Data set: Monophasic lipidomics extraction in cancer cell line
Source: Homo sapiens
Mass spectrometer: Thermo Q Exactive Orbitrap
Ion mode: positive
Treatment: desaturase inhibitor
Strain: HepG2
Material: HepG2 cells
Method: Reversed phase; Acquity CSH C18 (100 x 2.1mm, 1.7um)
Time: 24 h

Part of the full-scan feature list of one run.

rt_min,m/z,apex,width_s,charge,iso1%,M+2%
14.16,367.2671,3.7e5,22,-,-,-
14.17,1063.8022,1.3e6,4,2,161,-
14.17,1063.3012,6.2e5,3,-,-,-
14.17,884.8435,4.7e5,6,1,62,-
14.17,919.9155,2.9e5,3,-,-,-
14.17,917.7555,2.3e5,6,1,55,-
14.18,832.8126,9.1e5,5,1,61,-
14.18,1000.7025,3.0e5,3,-,-,-
14.18,1093.6429,2.5e5,4,-,-,-
14.19,936.8004,2.7e6,15,1,72,-
14.19,973.6850,9.1e5,9,1,87,-
14.19,947.6691,5.0e5,4,1,81,-
14.19,887.8864,2.6e5,3,-,-,-
14.19,945.9294,2.6e5,5,-,-,-
14.20,878.8077,2.7e6,2,-,-,-
14.20,858.8263,1.1e6,5,1,41,-
14.20,871.7018,1.0e6,11,-,-,-
14.20,823.3595,5.0e5,6,-,-,-
14.20,909.8569,4.6e5,9,1,56,-
14.20,1046.9090,3.7e5,3,-,-,-
14.22,843.6834,1.8e6,8,1,56,35
14.22,827.7870,1.2e6,3,1,57,-
14.22,604.5382,1.1e6,10,-,-,-
14.22,849.4010,9.2e5,6,1,53,-
14.22,822.1337,7.9e5,6,1,45,-
14.22,577.4480,6.3e5,8,-,-,-
14.23,523.4722,3.8e6,5,1,39,-
14.23,866.8156,3.3e6,5,1,40,23
14.23,742.6499,1.9e6,5,1,49,-
14.23,831.7446,1.5e6,5,1,72,33
14.23,801.6940,4.9e5,6,-,-,-
14.23,944.8099,4.7e5,9,-,-,-
14.24,849.8412,2.4e6,4,1,32,-
14.24,879.8199,1.4e6,5,-,-,-
14.24,848.1241,1.3e6,7,-,-,-
14.24,805.7288,1.1e6,5,-,-,-
14.24,849.1165,7.6e5,6,-,-,-
14.24,858.7622,5.7e5,11,-,-,-
14.24,807.7301,5.3e5,5,-,-,-
14.25,869.6988,3.7e6,12,-,-,-
14.25,603.5348,2.9e6,8,-,-,-
14.25,875.8775,2.2e6,10,-,-,-
14.25,875.9024,8.0e5,7,-,-,-
14.25,875.4512,7.0e5,5,1,66,-
14.25,981.7862,4.0e5,5,-,-,-
14.25,824.3677,3.6e5,6,-,-,-
14.28,716.6333,3.4e5,4,-,-,-
14.29,857.7590,1.3e6,10,-,-,-
14.29,983.8843,3.4e5,11,-,-,-
14.31,895.7143,3.4e6,9,1,55,19
14.31,551.5041,2.9e6,8,1,40,-
14.31,870.7014,1.9e6,12,-,-,-
14.31,601.5195,1.4e6,7,1,36,-
14.31,956.8601,1.1e6,9,1,62,-
14.31,1100.8079,1.1e6,3,2,172,-
14.31,874.1052,9.4e5,8,-,-,-
14.31,1002.8465,8.7e5,15,1,69,-
14.31,859.7619,4.9e5,11,-,-,-
14.31,970.8212,4.6e5,6,-,-,-
14.31,884.7787,4.5e5,8,-,-,-
14.31,872.8451,3.1e5,8,1,82,-
14.31,386.3778,9.9e5,6,1,28,-
14.33,640.6032,4.4e6,5,1,47,-
14.33,991.9212,2.1e6,5,1,75,-
14.33,612.5568,2.5e5,11,-,-,-
14.33,438.3791,2.5e5,16,-,-,-
14.33,664.4570,2.2e5,5,-,-,-
14.35,938.8154,3.8e6,11,1,70,-
14.35,391.2842,3.4e6,16,1,28,4
14.35,921.7278,1.5e6,8,1,80,-
14.35,815.7123,1.2e6,5,1,64,-
14.35,692.6335,1.2e6,5,1,51,-
14.35,900.8752,7.7e5,5,-,-,-
14.35,537.4885,5.2e5,8,-,-,-
14.35,917.7556,3.3e5,5,-,-,-
14.35,943.7709,2.8e5,4,-,-,-
14.35,565.5178,2.6e5,7,-,-,-
14.35,663.4534,2.5e5,14,-,-,-
14.35,795.7250,2.2e5,8,-,-,-
14.35,287.2732,2.2e5,6,-,-,-
14.36,666.6187,3.6e6,5,1,57,18
14.36,880.8311,3.0e6,6,1,57,18
14.36,367.3358,1.2e6,6,-,-,-
14.36,999.7022,8.2e5,12,1,59,-
14.36,860.8426,7.9e5,5,1,74,-
14.36,834.8299,7.6e5,4,-,-,-
14.36,1079.9419,6.0e5,7,1,84,-
14.36,1053.9280,5.7e5,5,-,-,-
14.36,269.0993,4.8e5,17,1,25,-
14.36,981.7867,3.6e5,5,-,-,-
14.36,982.8751,3.5e5,13,-,-,-
14.36,921.9340,2.8e5,4,-,-,-
14.36,780.7418,2.6e5,3,-,-,-
14.36,700.6270,2.6e5,14,-,-,-
14.36,846.8323,2.6e5,4,-,-,-
14.38,994.8781,2.5e6,5,1,75,-
14.38,929.7566,2.3e6,5,1,73,-
14.38,955.7706,1.9e6,5,1,71,-
14.38,1020.8961,1.5e6,5,1,68,-
14.38,1008.8925,9.9e5,5,1,65,-
14.38,1034.9113,6.2e5,4,1,79,-
14.38,971.7441,3.5e5,5,-,-,-
14.38,947.9437,3.2e5,4,1,60,-
14.38,1028.8675,3.1e5,5,-,-,-
14.38,649.5902,2.6e5,5,-,-,-
14.40,964.8305,1.9e6,10,1,65,-
14.40,945.7299,5.1e5,4,1,49,-
14.40,990.8439,4.6e5,8,1,93,-
14.41,883.7146,2.1e6,7,1,57,22
14.41,563.5037,1.7e6,6,1,47,-
14.41,889.8956,5.6e5,7,-,-,-
14.41,732.5553,2.2e5,11,-,-,-
14.43,893.7569,5.3e6,10,1,65,19
14.43,987.7008,1.4e6,6,1,58,-
14.43,589.5190,1.0e6,5,1,40,-
14.43,909.7316,1.0e6,8,1,58,33
14.43,857.6990,9.8e5,9,1,53,18
14.43,1013.7132,5.6e5,8,-,-,-
14.43,961.6809,5.3e5,7,1,52,-
14.43,889.7313,4.2e5,4,-,-,-
14.43,1107.6607,3.2e5,7,1,49,-
14.43,591.5337,3.1e5,8,1,53,-
14.44,478.3892,1.4e6,12,-,-,-
14.44,1137.3226,5.2e5,3,2,202,-
14.44,693.6371,4.4e5,8,-,-,-
14.44,889.8775,2.7e5,8,-,-,-
14.45,1022.9100,2.0e6,10,1,71,-
14.45,1036.9278,7.5e5,8,1,74,-
14.45,974.7651,3.7e5,4,-,-,-
14.46,996.8947,3.7e6,13,1,70,33
14.46,1051.7293,4.6e5,6,1,56,-
14.46,751.5606,3.0e5,13,-,-,-
14.46,368.3393,2.6e5,5,-,-,-
14.46,482.4050,2.4e5,5,-,-,-
14.46,1077.7490,2.2e5,7,-,-,-
14.47,931.7716,3.9e6,8,-,-,-
14.47,984.8941,3.8e6,6,1,69,-
14.47,1010.9094,1.3e6,13,1,69,34
14.47,933.7813,8.6e5,8,-,-,-
14.47,947.7465,6.5e5,8,1,71,35
14.47,900.8749,5.0e5,4,1,65,-
14.47,901.7108,4.3e5,5,-,-,-
14.47,875.8774,2.3e5,2,-,-,-
14.48,1025.7175,6.9e5,5,1,74,-
14.48,492.4048,5.5e5,12,1,35,-
14.48,380.2795,4.9e5,10,1,33,-
14.48,479.3928,4.7e5,13,-,-,-
14.48,969.8696,3.4e5,10,-,-,-
14.48,901.7303,3.3e5,4,-,-,-
14.49,366.2639,1.8e6,12,1,24,-
14.49,383.3672,7.1e5,5,1,30,-
14.49,301.1408,4.6e5,9,-,-,-
14.49,935.7425,2.2e5,4,-,-,-
14.50,932.7767,2.5e6,8,-,-,-
14.50,912.8735,1.5e6,5,1,60,-
14.50,919.7721,1.1e6,6,1,75,26
14.50,987.9752,4.0e5,4,1,87,-
14.50,718.6510,4.0e5,4,1,45,-
14.50,382.8656,2.6e5,3,-,-,-
14.50,1009.8179,2.4e5,3,1,80,-
14.50,262.9068,2.3e5,3,-,-,-
14.51,1004.8633,4.2e6,6,1,74,29
14.51,957.7871,2.0e6,9,1,66,25
14.51,886.8593,1.7e6,9,1,73,-
14.51,983.8038,1.0e6,7,1,68,-
14.51,1048.9241,8.9e5,8,1,71,38
14.51,829.7281,6.4e5,3,1,54,24
14.51,999.9788,5.9e5,5,1,81,-
14.51,968.8623,5.9e5,8,-,-,-
14.51,1024.9169,5.7e5,8,-,-,-
14.51,973.9601,5.7e5,6,1,77,-
14.51,263.2692,5.4e5,12,-,-,-
14.51,1062.9436,4.9e5,3,1,50,-
14.51,249.2535,3.7e5,12,-,-,-
14.51,973.7594,3.6e5,8,-,-,-
14.51,1013.9899,3.1e5,4,1,77,-
14.51,764.5756,2.7e5,11,-,-,-
14.51,896.8577,2.2e5,4,-,-,-
14.53,940.8315,3.9e6,6,1,71,-
14.53,381.3515,4.9e5,5,-,-,-
14.53,945.7890,2.4e5,4,-,-,-
14.54,908.7741,5.4e6,5,-,-,-
14.54,744.6658,2.6e6,5,1,70,-
14.54,860.8444,1.2e6,5,1,66,-
14.54,1001.7148,9.0e5,3,-,-,-
14.54,1028.7323,4.5e5,3,-,-,-
14.54,598.5926,2.4e5,4,-,-,-
14.56,897.7300,3.3e6,11,1,85,-
14.56,859.7759,2.8e6,8,1,62,37
14.56,988.9183,2.3e6,5,-,-,-
14.56,923.7457,2.0e6,12,-,-,-
14.56,902.1003,1.0e6,8,-,-,-
14.56,925.7508,6.1e5,4,-,-,-
14.58,876.1175,2.7e6,7,-,-,-
14.58,885.7901,1.4e6,6,-,-,-
14.58,833.7626,8.0e5,6,-,-,-
14.58,877.0153,7.9e5,7,-,-,-
14.58,887.7934,6.6e5,6,-,-,-
14.58,973.8423,5.7e5,6,-,-,-
14.59,877.4637,1.9e6,7,2,63,-
